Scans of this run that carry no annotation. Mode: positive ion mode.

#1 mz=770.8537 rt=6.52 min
mz[74.0968]=5
mz[80.9483]=7
mz[90.9772]=62
mz[129.9873]=10
mz[158.9640]=65
mz[176.9056]=5
mz[226.9516]=100
mz[262.9623]=7
mz[265.9603]=6
mz[362.9227]=11
mz[446.7816]=5

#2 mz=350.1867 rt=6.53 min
mz[51.8994]=5
mz[57.0706]=5
mz[66.0562]=5
mz[74.0971]=100
mz[96.0787]=19
mz[132.0551]=59
mz[200.1954]=5
mz[303.3265]=8

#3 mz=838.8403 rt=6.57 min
mz[74.0969]=34
mz[90.9772]=49
mz[92.8815]=6
mz[129.9879]=6
mz[158.9640]=53
mz[226.9515]=100
mz[303.3256]=15
mz[362.9259]=14
mz[442.0738]=5
mz[648.4485]=6
mz[821.4288]=5

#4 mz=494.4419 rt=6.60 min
mz[57.0705]=9
mz[74.0971]=100
mz[195.8973]=5
mz[273.0491]=5
mz[303.3381]=10

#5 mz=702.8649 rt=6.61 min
mz[89.0599]=4
mz[90.9772]=72
mz[129.9875]=9
mz[158.9642]=67
mz[226.9269]=6
mz[226.9517]=100
mz[362.9257]=5

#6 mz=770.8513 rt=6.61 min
mz[74.0969]=7
mz[90.9772]=64
mz[98.1366]=5
mz[101.1228]=5
mz[129.9872]=10
mz[158.9644]=56
mz[204.1424]=5
mz[226.9515]=100
mz[294.9380]=5
mz[362.9251]=10

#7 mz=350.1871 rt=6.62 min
mz[74.0971]=100
mz[96.0788]=24
mz[132.0553]=72
mz[226.8236]=5
mz[291.3217]=5
mz[302.7105]=5

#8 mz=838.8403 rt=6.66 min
mz[74.0970]=31
mz[90.9772]=55
mz[91.0878]=6
mz[158.9646]=62
mz[226.9518]=100
mz[294.9391]=6
mz[303.3280]=12
mz[330.7278]=5
mz[362.9255]=21
mz[397.2382]=5
mz[653.0992]=5
mz[828.8851]=6

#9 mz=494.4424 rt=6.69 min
mz[57.0704]=10
mz[74.0971]=100
mz[248.9123]=5
mz[303.3222]=9

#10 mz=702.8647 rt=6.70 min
mz[89.0602]=7
mz[90.9772]=71
mz[129.9876]=6
mz[158.9642]=57
mz[226.9516]=100
mz[303.3332]=9
mz[362.9266]=6

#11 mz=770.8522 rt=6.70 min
mz[74.0970]=5
mz[90.9771]=63
mz[129.9878]=8
mz[158.9642]=57
mz[224.1103]=7
mz[226.9273]=5
mz[226.9518]=100
mz[362.9262]=7

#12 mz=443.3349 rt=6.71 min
mz[61.0648]=4
mz[74.0975]=4
mz[233.2378]=4
mz[303.3292]=10
mz[361.1429]=5
mz[443.3354]=100

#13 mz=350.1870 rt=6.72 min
mz[74.0970]=100
mz[96.0789]=21
mz[132.0550]=67
mz[190.9216]=6
mz[223.9421]=11
mz[229.8299]=7
mz[316.2499]=6

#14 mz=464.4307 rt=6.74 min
mz[57.0705]=11
mz[68.9367]=5
mz[74.0970]=100
mz[161.0697]=6
mz[224.1550]=13

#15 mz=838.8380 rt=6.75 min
mz[74.0972]=21
mz[90.9772]=47
mz[129.9874]=5
mz[158.9641]=53
mz[226.9272]=6
mz[226.9517]=100
mz[265.9615]=4
mz[362.9256]=17

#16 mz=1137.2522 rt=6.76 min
mz[119.0999]=5
mz[217.9693]=14
mz[217.9962]=18
mz[264.0104]=5
mz[303.3252]=11
mz[377.0234]=5
mz[434.9091]=4
mz[456.3011]=5
mz[494.0940]=4
mz[617.8202]=5
mz[1137.2513]=100

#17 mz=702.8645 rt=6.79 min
mz[90.9772]=60
mz[129.9881]=5
mz[158.9641]=59
mz[226.9516]=100
mz[303.3180]=5
mz[362.9273]=5

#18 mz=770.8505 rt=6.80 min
mz[90.9771]=60
mz[129.9878]=5
mz[158.9642]=51
mz[217.8883]=6
mz[217.9143]=11
mz[226.9516]=100
mz[294.9388]=5
mz[303.3285]=4
mz[362.9258]=11

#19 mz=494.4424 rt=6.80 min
mz[57.0707]=15
mz[74.0971]=100
mz[161.8357]=5
mz[303.3309]=12
mz[363.4435]=6

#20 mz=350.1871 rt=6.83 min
mz[53.0101]=6
mz[74.0971]=100
mz[96.0787]=18
mz[132.0552]=70
mz[327.2744]=7

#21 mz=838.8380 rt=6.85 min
mz[74.0970]=19
mz[90.9772]=52
mz[129.9877]=6
mz[158.9643]=55
mz[218.1214]=20
mz[226.9515]=100
mz[294.9390]=7
mz[303.3234]=7
mz[362.9280]=21
mz[430.9151]=6

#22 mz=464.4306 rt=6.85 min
mz[57.0706]=11
mz[74.0971]=100
mz[118.0304]=5
mz[252.7893]=5
mz[264.0192]=6
mz[282.3214]=6
mz[303.3382]=14
mz[346.2008]=5
mz[357.1291]=5

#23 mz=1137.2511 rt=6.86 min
mz[124.1084]=4
mz[219.2605]=14
mz[236.7385]=5
mz[254.1973]=5
mz[552.2410]=5
mz[633.2756]=5
mz[731.8085]=5
mz[760.1794]=5
mz[879.0084]=5
mz[968.4250]=5
mz[1137.2515]=100

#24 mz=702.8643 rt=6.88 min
mz[90.9772]=74
mz[158.9642]=62
mz[226.9517]=100
mz[362.9252]=4

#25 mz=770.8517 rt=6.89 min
mz[90.9772]=61
mz[158.9644]=53
mz[226.9516]=100
mz[303.3253]=7
mz[362.9254]=11

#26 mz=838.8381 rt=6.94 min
mz[74.0970]=17
mz[90.9772]=41
mz[129.9877]=5
mz[158.9641]=52
mz[220.1773]=5
mz[220.2012]=6
mz[226.9515]=100
mz[294.9387]=5
mz[362.9260]=18
mz[430.9140]=5

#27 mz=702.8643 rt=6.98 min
mz[90.9771]=71
mz[129.9877]=5
mz[158.9641]=55
mz[226.9516]=100
mz[294.9393]=4
mz[303.3362]=4
mz[362.9255]=6

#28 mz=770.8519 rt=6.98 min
mz[90.9772]=67
mz[158.9641]=62
mz[226.9516]=100
mz[294.9404]=6
mz[303.3433]=5
mz[362.9258]=8

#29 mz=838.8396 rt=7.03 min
mz[74.0971]=13
mz[90.9772]=45
mz[129.9876]=4
mz[158.9642]=48
mz[226.9515]=100
mz[294.9377]=7
mz[362.9266]=19
mz[430.9139]=8

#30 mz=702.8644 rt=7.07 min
mz[90.9772]=68
mz[158.9643]=62
mz[226.9516]=100
mz[362.9256]=6

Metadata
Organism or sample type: Bacillus subtilis
Treatment: sulfadimethoxine
Project: ChemProp2-Xenobiotic Metabolism
